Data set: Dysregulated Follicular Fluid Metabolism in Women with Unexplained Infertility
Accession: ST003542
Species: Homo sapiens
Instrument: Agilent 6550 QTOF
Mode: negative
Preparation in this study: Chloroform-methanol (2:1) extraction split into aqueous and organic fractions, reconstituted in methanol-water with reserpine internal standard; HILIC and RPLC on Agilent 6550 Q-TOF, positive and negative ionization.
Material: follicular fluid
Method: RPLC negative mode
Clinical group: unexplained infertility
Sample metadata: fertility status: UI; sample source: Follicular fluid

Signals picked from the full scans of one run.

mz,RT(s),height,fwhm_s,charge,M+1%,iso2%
246.997,1331,3.6e2,29,-,-,-
140.955,1331,3.1e2,10,-,-,-
180.986,1332,8.8e2,11,-,-,-
278.937,1332,6.0e2,26,-,-,-
300.987,1332,5.2e2,41,-,-,-
200.959,1333,4.2e2,8,-,-,-
173.839,1333,3.9e2,7,-,-,-
176.995,1333,3.8e2,11,-,-,-
214.851,1333,3.5e2,10,-,-,-
339.003,1333,2.7e2,11,-,-,-
296.946,1334,7.6e2,11,-,-,-
268.980,1334,4.8e2,8,-,-,-
253.822,1334,4.6e2,18,-,-,-
226.991,1334,4.5e2,41,-,-,-
312.987,1334,4.3e2,5,-,-,-
260.921,1334,3.5e2,9,-,-,-
150.944,1334,2.8e2,9,-,-,-
336.990,1334,2.8e2,5,-,-,-
258.758,1335,6.0e2,54,-,-,-
276.985,1335,6.0e2,15,-,-,-
127.001,1335,4.7e2,8,-,-,-
236.927,1335,4.1e2,10,-,-,-
120.934,1336,6.2e2,92,-,-,-
121.026,1336,4.8e2,80,-,-,-
262.990,1336,4.5e2,22,-,-,-
250.990,1336,4.4e2,9,-,-,-
136.860,1336,4.2e2,5,-,-,-
284.991,1336,4.0e2,14,-,-,-
181.892,1336,3.8e2,30,-,-,-
252.896,1336,3.4e2,15,-,-,-
210.946,1337,7.2e2,14,-,-,-
194.903,1337,6.4e2,34,-,-,-
306.933,1337,6.0e2,36,-,-,-
236.986,1337,5.1e2,11,-,-,-
124.887,1337,4.9e2,7,-,-,-
232.922,1338,1.1e3,21,-,-,-
212.889,1338,6.5e2,24,-,-,-
260.925,1338,5.9e2,16,-,-,-
130.963,1338,4.3e2,15,-,-,-
202.990,1338,4.2e2,13,-,-,-
279.229,1338,4.0e2,10,-,-,-
334.989,1338,3.4e2,14,-,-,-
246.921,1339,9.8e2,38,-,-,-
228.957,1339,6.9e2,45,-,-,-
198.997,1339,4.7e2,23,-,-,-
306.998,1339,3.8e2,7,-,-,-
372.928,1339,3.6e2,17,-,-,-
182.984,1339,3.6e2,33,-,-,-
154.949,1340,1.3e3,7,-,-,-
318.994,1340,3.3e2,9,-,-,-
227.007,1340,2.5e2,8,-,-,-
264.777,1343,9.0e2,44,-,-,-
230.982,1343,6.3e2,32,-,-,-
265.844,1343,6.3e2,27,-,-,-
180.855,1343,5.6e2,12,-,-,-
137.021,1343,4.0e2,16,-,-,-
347.884,1343,2.9e2,9,-,-,-
202.799,1344,5.4e2,21,-,-,-
358.989,1344,4.2e2,8,-,-,-
286.874,1345,5.3e2,24,-,-,-
176.913,1345,5.3e2,11,-,-,-
212.853,1345,5.1e2,9,-,-,-
253.821,1345,5.0e2,10,-,-,-
373.003,1345,4.2e2,13,-,-,-
244.980,1345,4.1e2,17,-,-,-
322.733,1345,3.9e2,17,-,-,-
214.923,1346,6.3e2,14,-,-,-
317.827,1346,5.1e2,7,-,-,-
298.900,1346,3.7e2,6,-,-,-
215.864,1346,3.3e2,8,-,-,-
178.974,1347,9.2e2,36,-,-,-
159.856,1347,6.7e2,21,-,-,-
260.921,1347,6.0e2,13,-,-,-
270.979,1347,4.7e2,11,-,-,-
212.993,1347,4.5e2,12,-,-,-
206.819,1347,4.0e2,29,-,-,-
276.987,1347,4.0e2,6,-,-,-
145.880,1347,3.5e2,6,-,-,-
134.914,1349,6.4e2,15,-,-,-
356.914,1350,5.0e2,52,-,-,-
300.984,1350,4.4e2,7,-,-,-
292.977,1350,4.0e2,22,-,-,-
229.869,1350,3.4e2,14,-,-,-
176.913,1351,5.1e2,9,-,-,-
170.882,1352,5.7e2,53,-,-,-
128.993,1352,5.5e2,18,-,-,-
248.991,1352,5.2e2,25,-,-,-
282.977,1352,4.1e2,23,-,-,-
166.990,1352,3.8e2,18,-,-,-
186.870,1353,6.7e2,27,-,-,-
177.842,1353,6.6e2,10,-,-,-
279.852,1353,5.4e2,39,-,-,-
168.986,1353,5.2e2,22,-,-,-
136.861,1353,4.1e2,12,-,-,-
140.954,1353,4.1e2,12,-,-,-
338.988,1353,3.2e2,9,-,-,-
110.905,1355,1.1e3,56,-,-,-
288.872,1355,5.9e2,30,-,-,-
261.810,1355,4.2e2,9,-,-,-
268.984,1355,3.0e2,11,-,-,-
206.985,1356,6.5e2,9,-,-,-
191.813,1356,4.7e2,13,-,-,-
212.961,1356,2.5e2,11,-,-,-
155.905,1357,6.4e2,10,-,-,-
171.013,1357,6.0e2,8,-,-,-
261.806,1357,4.0e2,11,-,-,-
248.918,1357,3.6e2,29,-,-,-
154.950,1358,1.2e3,10,-,-,-
180.984,1359,1.2e3,30,-,-,-
152.994,1359,5.0e2,8,-,-,-
228.982,1359,4.4e2,10,-,-,-
208.842,1359,4.0e2,10,-,-,-
326.985,1359,3.6e2,16,-,-,-
286.985,1359,3.5e2,14,-,-,-
230.902,1359,3.4e2,8,-,-,-
175.836,1359,3.4e2,22,-,-,-
202.824,1360,6.1e2,45,-,-,-
246.995,1360,4.4e2,14,-,-,-
230.842,1360,4.3e2,5,-,-,-
121.026,1360,4.1e2,4,-,-,-
240.983,1360,3.5e2,8,-,-,-
230.984,1361,7.9e2,17,-,-,-
268.982,1361,4.9e2,7,-,-,-
212.850,1361,4.0e2,8,-,-,-
252.893,1361,3.5e2,7,-,-,-
222.835,1362,7.0e2,10,-,-,-
210.994,1362,3.3e2,12,-,-,-
173.839,1362,2.9e2,9,-,-,-
214.922,1363,5.5e2,12,-,-,-
358.988,1363,4.6e2,12,-,-,-
236.890,1363,4.3e2,16,-,-,-
270.861,1363,3.7e2,9,-,-,-
264.779,1364,8.1e2,8,-,-,-
125.866,1364,4.8e2,11,-,-,-
248.989,1367,4.2e2,6,-,-,-
144.942,1367,4.2e2,16,-,-,-
266.788,1369,6.0e2,7,-,-,-
186.995,1369,5.8e2,40,-,-,-
187.869,1370,5.2e2,14,-,-,-
206.819,1370,4.7e2,8,-,-,-
196.979,1370,3.7e2,8,-,-,-
264.775,1373,1.1e3,7,-,-,-
